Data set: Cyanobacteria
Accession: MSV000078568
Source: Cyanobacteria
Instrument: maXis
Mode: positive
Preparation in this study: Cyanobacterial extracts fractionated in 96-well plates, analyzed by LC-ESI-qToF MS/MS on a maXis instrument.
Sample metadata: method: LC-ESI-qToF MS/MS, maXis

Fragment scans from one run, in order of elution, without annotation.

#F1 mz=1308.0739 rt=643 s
164.976:7 450.848:8 451.353:100 452.359:51 469.362:29 470.359:22 532.867:7 600.915:9 661.868:7 670.483:7 671.498:7 758.342:7 879.715:88 880.713:55 881.714:14 882.708:8 1068.709:9 1177.542:7

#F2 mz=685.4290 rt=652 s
158.968:6 194.124:6 226.953:7 251.122:7 270.974:6 346.779:6 360.046:7 380.387:5 410.216:6 458.340:6 476.247:8 514.889:9 516.340:6 601.279:5 618.428:7 647.677:6 682.692:7 685.436:100

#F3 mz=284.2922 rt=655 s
107.085:2 155.080:3 155.129:2 158.970:3 174.011:2 193.199:2 215.105:2 216.108:2 218.923:2 219.055:2 219.120:2 223.128:2 243.178:2 243.882:4 252.914:2 255.173:2 266.290:3 284.295:100

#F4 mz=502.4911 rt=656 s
132.995:3 149.110:3 184.889:5 225.082:2 226.952:14 228.952:4 252.877:5 296.870:3 318.872:4 320.865:10 321.860:3 363.961:3 370.331:8 388.851:5 456.838:3 500.251:2 500.518:10 502.495:100

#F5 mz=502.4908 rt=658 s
135.011:7 158.965:5 184.887:4 185.891:5 193.977:5 226.952:9 228.036:5 243.942:6 263.125:5 284.804:5 320.863:4 321.861:6 370.330:7 371.342:4 467.787:6 497.274:5 500.525:13 502.495:100

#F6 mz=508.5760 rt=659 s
158.965:2 176.843:1 226.953:2 228.024:2 229.059:2 237.109:1 267.255:1 271.325:1 306.893:2 371.796:1 374.880:2 395.223:1 439.157:1 441.289:2 469.359:1 505.335:1 506.321:5 508.583:100

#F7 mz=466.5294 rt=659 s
158.961:3 240.270:3 241.271:4 242.282:10 243.247:3 243.286:3 270.277:4 284.809:4 340.265:3 352.828:3 358.315:3 391.457:4 396.240:4 415.457:3 431.260:3 464.424:3 466.535:100

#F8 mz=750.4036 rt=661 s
158.967:16 281.122:11 284.818:9 346.353:10 362.925:16 388.858:9 494.558:12 495.573:15 519.742:11 597.921:12 709.385:100 709.475:11 710.385:45 711.379:42 712.384:21 746.838:9 747.846:19 750.402:9

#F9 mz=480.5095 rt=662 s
158.975:2 166.093:2 228.232:3 254.286:2 256.261:8 257.265:3 257.301:2 284.285:2 285.293:2 311.273:2 332.757:2 335.329:2 439.127:2 441.296:4 477.393:2 477.483:2 478.233:2 480.513:100

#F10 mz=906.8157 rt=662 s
158.960:14 226.953:100 295.148:10 362.931:13 378.913:10 430.911:15 498.898:14 502.501:15 538.250:14 553.870:10 566.247:17 566.886:13 702.863:18 770.840:13 838.824:12 884.803:10 903.568:15 904.566:36

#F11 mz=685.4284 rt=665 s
225.112:8 226.114:2 226.951:6 347.181:2 355.046:2 362.928:3 379.912:2 411.099:3 413.096:2 427.106:10 428.119:2 429.104:9 430.096:2 683.350:77 683.447:3 683.525:2 683.641:2 685.436:100

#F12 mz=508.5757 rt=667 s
204.959:1 226.952:5 256.304:1 270.317:2 306.896:1 374.933:1 440.986:1 441.293:1 453.790:1 464.516:2 466.025:1 471.794:1 489.815:2 492.546:1 493.651:1 505.513:2 506.562:3 508.581:100

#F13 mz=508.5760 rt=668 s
107.969:2 123.116:2 184.888:2 205.109:3 234.900:3 256.257:2 256.297:5 294.931:3 306.909:2 320.213:3 334.847:2 347.805:2 372.167:2 439.156:2 469.793:2 506.414:2 506.565:3 508.578:100

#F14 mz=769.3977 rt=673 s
108.078:5 158.964:12 226.950:36 227.955:5 362.924:9 430.911:29 480.522:5 498.898:23 499.909:5 511.166:6 513.169:15 514.165:5 566.887:18 634.872:15 702.858:9 767.401:71 767.492:8 769.403:100

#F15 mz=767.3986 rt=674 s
158.963:19 199.029:10 226.950:87 362.922:24 387.221:11 430.912:20 480.512:11 495.308:11 498.897:28 511.163:19 512.173:10 513.163:26 566.892:29 634.866:12 699.343:14 723.382:11 765.487:14 767.401:100

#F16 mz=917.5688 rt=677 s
227.062:33 363.105:24 431.126:17 438.729:13 495.811:14 523.852:12 551.537:100 552.544:88 553.547:52 579.545:19 580.553:13 591.553:14 639.600:37 640.603:31 703.206:13 830.978:28 831.978:18 915.979:13

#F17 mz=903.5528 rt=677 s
159.042:25 227.064:61 452.701:21 503.486:25 521.511:22 537.508:40 538.521:100 539.528:50 565.526:44 566.527:36 581.560:31 582.576:29 607.559:48 609.570:37 625.570:77 635.184:23 771.244:23 885.980:25

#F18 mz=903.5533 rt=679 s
227.066:100 431.120:20 452.710:22 503.491:21 521.511:34 537.521:52 538.526:65 539.538:20 565.528:54 566.540:33 567.169:23 607.569:31 608.570:16 609.567:16 625.578:94 626.584:25 703.216:18 771.248:36

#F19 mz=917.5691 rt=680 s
227.070:24 467.777:6 537.514:6 551.548:100 552.552:54 553.552:20 554.550:8 580.557:10 591.557:6 606.545:6 607.565:13 609.584:6 638.591:7 639.604:18 640.613:11 830.988:22 831.999:7 886.016:7

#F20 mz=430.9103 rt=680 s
91.023:7 159.045:18 217.039:7 227.067:100 228.070:13 229.074:7 321.033:13 326.054:9 363.113:10 371.348:7 371.962:8 380.434:7 428.524:14

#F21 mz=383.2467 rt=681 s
163.112:5 167.123:5 177.144:5 187.150:8 203.188:12 230.217:5 259.277:11 261.283:5 273.296:5 274.284:5 289.332:5 315.371:16 316.377:7 317.367:11 342.396:100 343.401:19 344.395:30 345.404:8

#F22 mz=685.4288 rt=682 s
184.985:33 213.117:37 221.205:34 227.067:62 243.051:54 325.360:31 348.232:31 365.988:34 384.349:30 398.000:33 431.127:100 447.084:37 619.752:30 662.786:33 664.776:30 667.674:32 683.690:35 683.781:44

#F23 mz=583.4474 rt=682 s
91.022:90 159.044:58 179.150:62 184.985:55 210.221:55 227.064:100 321.026:51 327.365:81 379.188:47 431.136:49 492.801:51 494.805:58 516.007:49 523.708:51 545.833:51 567.182:50 581.724:56 581.944:51

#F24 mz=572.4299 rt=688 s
72.032:7 147.117:6 175.952:7 226.950:18 233.917:7 277.205:6 297.266:7 309.202:6 317.208:27 319.218:12 320.856:8 446.875:6 477.421:8 542.340:8 554.571:6 570.443:8 570.503:12 572.436:100

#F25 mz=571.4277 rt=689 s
227.006:51 230.986:20 293.198:20 297.018:20 303.287:19 316.267:19 317.282:100 318.289:39 329.035:30 337.374:22 361.418:25 431.023:21 519.998:19 540.469:40 569.517:44 569.581:26 569.637:26 569.745:22

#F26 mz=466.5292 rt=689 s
122.064:38 159.000:29 184.927:35 197.972:35 248.163:35 298.240:31 329.085:59 424.515:32 431.020:36 463.378:100 463.879:47 464.483:32

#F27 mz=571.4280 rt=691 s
158.999:35 227.003:57 317.283:82 363.009:37 380.018:31 433.017:36 444.464:30 513.371:36 530.663:39 540.974:31 568.535:33 568.595:39 568.642:100 568.730:43 569.445:53 569.523:77 569.604:43 569.735:57

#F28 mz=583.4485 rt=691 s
110.127:10 173.056:11 219.974:10 244.003:15 264.928:12 311.361:11 317.332:12 346.960:10 378.987:12 427.290:11 448.024:11 453.466:10 502.394:10 536.700:11 580.758:10 581.039:13 581.511:100 581.602:14

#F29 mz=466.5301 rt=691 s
133.020:44 146.146:47 197.020:45 227.006:51 237.054:54 243.987:43 315.279:61 321.277:56 339.371:45 383.355:40 389.373:43 423.054:48 431.001:40 446.036:43 459.475:40 463.885:100 464.482:41

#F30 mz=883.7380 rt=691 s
133.112:6 201.008:6 227.003:6 243.998:8 277.008:5 289.148:7 340.281:6 408.093:5 431.024:7 453.476:100 454.482:58 455.492:10 494.672:9 524.959:5 584.014:5 753.476:6 839.038:8 881.777:6

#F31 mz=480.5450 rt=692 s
200.799:4 212.863:4 226.951:7 243.280:4 243.941:7 256.297:4 352.820:6 353.078:4 372.678:5 437.231:3 441.341:4 465.363:3 468.106:4 477.322:3 478.224:3 478.333:4 478.496:4 480.548:100

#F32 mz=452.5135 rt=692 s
158.970:5 180.998:7 383.284:5 449.350:10 450.371:4 450.972:5 452.515:100

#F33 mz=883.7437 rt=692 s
158.966:7 224.873:6 226.952:13 268.959:8 306.895:6 307.202:6 315.190:6 362.925:9 383.004:8 407.876:7 430.922:11 453.369:100 454.370:22 455.412:6 498.926:6 651.866:6 664.463:6 820.694:6

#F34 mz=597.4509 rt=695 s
159.002:44 163.181:31 172.129:39 172.168:30 222.179:29 227.008:100 229.146:29 312.007:27 317.290:33 320.927:27 351.256:33 363.015:63 431.020:40 471.514:27 492.670:27 594.718:31 595.586:41 595.620:33

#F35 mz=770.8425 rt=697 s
101.015:11 159.042:49 227.062:100 295.084:29 313.262:9 363.102:59 431.122:63 432.130:24 433.125:12 499.145:87 567.163:70 568.165:12 635.188:56 636.177:10 703.210:27 704.213:9 767.001:13 767.990:12

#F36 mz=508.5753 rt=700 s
159.051:100 161.036:75 276.307:83 281.687:71 296.036:60 308.056:64 327.390:71 362.426:67 371.358:64 373.370:60 380.105:64 383.061:71 401.681:68 425.371:68 465.797:71 506.318:60 506.582:62 506.796:84

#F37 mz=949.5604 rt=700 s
227.073:15 465.316:10 503.509:14 545.498:23 546.497:16 550.514:10 562.517:14 577.551:13 578.555:12 589.516:33 612.584:10 621.568:32 639.587:24 641.581:14 653.597:18 671.620:100 672.625:64 674.643:13

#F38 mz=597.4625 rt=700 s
91.030:20 159.045:22 159.069:17 184.985:17 201.058:17 227.072:100 295.097:30 355.085:23 363.121:54 431.143:32 490.729:26 538.379:18 558.844:20 594.884:19 594.973:21 595.728:18 595.788:30 595.836:20

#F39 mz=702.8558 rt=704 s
122.163:7 134.150:6 159.048:52 227.068:71 319.387:9 363.115:59 417.100:6 429.502:6 431.136:100 432.141:12 499.155:36 500.160:11 503.137:6 567.179:27 568.219:7 635.199:10 699.834:7 700.968:7

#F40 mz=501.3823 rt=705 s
91.023:7 95.098:11 159.048:24 184.982:9 185.986:8 227.068:100 228.068:14 231.043:8 246.240:8 295.097:6 297.140:7 356.222:6 363.113:23 389.049:10 431.162:13 498.583:8 498.830:10 499.599:13

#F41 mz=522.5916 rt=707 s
184.984:44 227.063:31 253.207:19 278.330:19 321.024:55 322.022:19 361.389:21 389.046:30 393.381:21 519.245:22 519.332:20 519.593:24 519.844:21 520.734:31 520.810:100 520.842:61 522.599:32

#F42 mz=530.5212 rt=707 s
159.045:25 176.191:13 191.212:18 227.064:100 255.187:13 260.044:13 264.196:20 270.108:16 274.791:16 284.952:13 295.082:15 308.346:14 431.124:21 488.055:13 527.732:13 528.633:23 528.743:14 528.813:58

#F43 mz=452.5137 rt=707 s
187.133:83 217.032:100 259.152:94 285.305:83 354.432:83 413.198:77 413.490:91 450.469:100

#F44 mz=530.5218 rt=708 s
159.042:10 201.049:9 227.064:100 228.076:7 246.242:9 320.337:7 345.395:7 352.988:8 363.108:20 414.984:11 415.476:8 422.101:7 463.995:7 476.383:8 521.621:7 527.688:7 528.696:7 528.816:21

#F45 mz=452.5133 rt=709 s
259.160:47 261.148:100 312.976:56 342.036:53 352.978:52 385.366:35 408.184:55 450.721:39

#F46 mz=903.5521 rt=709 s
159.041:12 227.065:100 235.253:10 271.121:16 295.086:12 363.108:49 431.122:37 485.551:10 537.522:10 567.166:17 591.565:15 625.575:14 626.569:14 635.186:10 703.217:11 771.224:16 887.975:13 903.563:10

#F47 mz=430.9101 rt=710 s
91.019:7 159.044:17 177.059:5 227.064:100 228.061:5 295.171:7 321.009:5 353.798:6 361.218:6 363.111:6 428.438:5

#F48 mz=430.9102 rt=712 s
91.023:5 157.072:7 158.092:6 159.042:23 165.176:7 184.973:6 184.999:7 227.064:100 228.069:12 229.061:5 229.884:6 251.105:6

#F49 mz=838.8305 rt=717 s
159.043:22 160.049:7 227.063:100 293.352:7 295.083:14 363.104:20 431.120:38 499.142:22 567.163:65 568.163:9 635.189:22 703.203:51 704.229:16 771.218:19 772.230:8 773.226:8 775.001:11 835.982:8

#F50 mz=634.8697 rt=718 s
100.120:9 124.148:9 159.041:31 199.093:9 227.021:12 227.061:100 363.104:72 364.107:16 365.101:10 431.121:78 432.129:13 453.262:10 499.145:21 530.786:9 567.159:14 631.706:10 631.753:9 632.422:13

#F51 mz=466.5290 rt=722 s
159.044:38 218.011:30 227.064:100 228.066:22 244.061:21 352.982:31 363.107:28 384.268:23 421.080:21 431.141:24 431.474:27 449.251:23 459.503:23 461.413:22 463.523:31 464.021:24 464.506:22 464.752:72

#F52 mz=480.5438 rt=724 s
159.043:53 179.074:45 187.894:53 227.062:78 244.058:100 246.008:44 291.292:56 343.123:42 370.967:49 413.498:46 435.868:43 439.341:42 441.528:44 447.483:48 449.287:42 462.733:42 478.479:46 478.753:45

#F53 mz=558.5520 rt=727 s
192.191:39 217.029:43 219.028:32 227.072:88 337.098:35 353.055:31 353.081:41 355.059:37 367.795:32 377.131:31 448.136:33 516.769:30 555.632:61 556.093:35 556.758:61 556.772:28 556.786:100 556.849:61

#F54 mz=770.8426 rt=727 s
68.066:9 109.946:8 144.164:7 159.044:24 161.180:8 227.065:100 228.072:8 295.090:10 363.108:38 431.132:35 447.121:7 473.299:8 499.151:31 567.173:34 605.271:8 635.199:11 768.001:14 768.988:11

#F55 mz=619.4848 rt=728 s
108.135:25 227.067:93 243.056:23 261.280:45 262.284:31 263.292:49 312.089:26 363.108:52 363.433:100 364.442:27 431.134:34 499.151:25 567.172:28 581.778:35 616.902:37 617.734:67 617.782:46 617.902:33

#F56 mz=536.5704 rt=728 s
102.140:52 163.025:52 217.082:55 227.068:57 242.920:51 244.078:74 253.007:64 266.092:59 334.322:51 341.414:54 431.128:54 466.729:65 482.788:72 489.200:59 499.529:62 533.807:100 534.114:70 534.831:90

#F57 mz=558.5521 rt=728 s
201.054:20 217.026:23 217.055:20 218.048:22 227.064:24 270.092:24 285.056:23 319.378:21 331.000:21 353.073:46 354.287:20 367.081:24 517.777:22 541.524:21 555.615:34 555.713:20 556.753:100 556.864:29

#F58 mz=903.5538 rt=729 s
227.066:100 363.113:16 431.127:28 499.148:18 537.529:17 538.524:10 539.515:11 549.526:12 565.530:10 567.179:17 591.549:16 608.569:13 609.589:13 627.166:11 635.197:19 703.203:12 703.821:11 771.242:12

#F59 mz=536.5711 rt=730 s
146.900:75 263.285:63 266.096:68 279.302:77 321.300:75 376.896:70 422.102:66 422.994:66 431.136:73 490.039:100 512.249:93 516.801:71 518.853:89 533.636:75 533.797:80 534.115:73 534.156:91 534.864:55

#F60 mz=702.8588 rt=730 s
119.143:8 159.046:50 227.066:100 228.076:12 236.175:8 248.240:7 363.112:49 419.398:7 431.131:63 432.134:15 433.140:7 499.155:11 563.561:7 567.171:13 567.219:8 633.883:7 635.201:10 654.799:8
